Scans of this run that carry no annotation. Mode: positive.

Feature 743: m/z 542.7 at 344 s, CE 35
m/z:206.9 I:0.02 | m/z:290.8 I:0.11 | m/z:374.8 I:0.12 | m/z:457.0 I:0.03 | m/z:458.6 I:1.00 | m/z:459.9 I:0.05 | m/z:496.8 I:0.08

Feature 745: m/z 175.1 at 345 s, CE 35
m/z:60.0 I:0.49 | m/z:70.1 I:0.07 | m/z:72.1 I:0.02 | m/z:112.1 I:0.07 | m/z:114.2 I:0.04 | m/z:116.0 I:0.62 | m/z:117.2 I:0.03 | m/z:130.1 I:0.41 | m/z:140.0 I:0.03 | m/z:157.1 I:0.70 | m/z:158.1 I:1.00 | m/z:159.2 I:0.07

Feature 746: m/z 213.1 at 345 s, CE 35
m/z:195.2 I:0.20 | m/z:196.1 I:1.00 | m/z:197.1 I:0.07

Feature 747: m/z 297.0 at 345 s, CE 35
m/z:250.1 I:0.06 | m/z:251.1 I:1.00

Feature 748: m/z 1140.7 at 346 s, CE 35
m/z:1010.6 I:0.04 | m/z:1053.7 I:0.03 | m/z:1054.7 I:0.02 | m/z:1081.6 I:1.00 | m/z:1082.7 I:0.60 | m/z:1083.7 I:0.22 | m/z:1084.8 I:0.04 | m/z:1111.8 I:0.03 | m/z:1121.7 I:0.38 | m/z:1122.6 I:0.21 | m/z:1123.7 I:0.09 | m/z:1124.8 I:0.02

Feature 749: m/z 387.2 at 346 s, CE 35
m/z:196.0 I:0.10 | m/z:213.1 I:1.00 | m/z:214.2 I:0.03 | m/z:253.2 I:0.09

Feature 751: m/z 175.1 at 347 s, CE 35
m/z:60.0 I:0.44 | m/z:70.1 I:0.07 | m/z:72.1 I:0.02 | m/z:112.1 I:0.04 | m/z:114.1 I:0.03 | m/z:116.1 I:0.50 | m/z:117.2 I:0.03 | m/z:130.1 I:0.38 | m/z:131.1 I:0.03 | m/z:140.1 I:0.03 | m/z:157.1 I:0.59 | m/z:158.1 I:1.00 | m/z:159.2 I:0.08

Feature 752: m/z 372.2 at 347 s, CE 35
m/z:154.2 I:0.10 | m/z:198.2 I:1.00 | m/z:199.3 I:0.07

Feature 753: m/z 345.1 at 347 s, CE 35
m/z:211.0 I:0.05 | m/z:213.1 I:1.00

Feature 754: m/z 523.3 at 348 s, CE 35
m/z:157.9 I:0.03 | m/z:175.2 I:0.52 | m/z:176.2 I:0.04 | m/z:349.1 I:1.00 | m/z:350.2 I:0.04 | m/z:389.2 I:0.03 | m/z:390.5 I:0.06 | m/z:391.1 I:0.07 | m/z:425.3 I:0.02

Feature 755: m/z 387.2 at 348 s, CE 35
m/z:195.3 I:0.03 | m/z:196.1 I:0.14 | m/z:198.4 I:0.03 | m/z:213.2 I:1.00 | m/z:214.2 I:0.10 | m/z:253.1 I:0.25 | m/z:254.1 I:0.02 | m/z:255.1 I:0.02 | m/z:256.0 I:0.05 | m/z:368.3 I:0.03

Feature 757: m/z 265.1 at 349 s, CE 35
m/z:133.1 I:1.00

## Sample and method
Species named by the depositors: Glycine max
Instrument: LTQ-FT (Thermo Fisher Scientific)
This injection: organism: Glycine max; cultivar: Tanbakuro; tissue: green seed
Dataset: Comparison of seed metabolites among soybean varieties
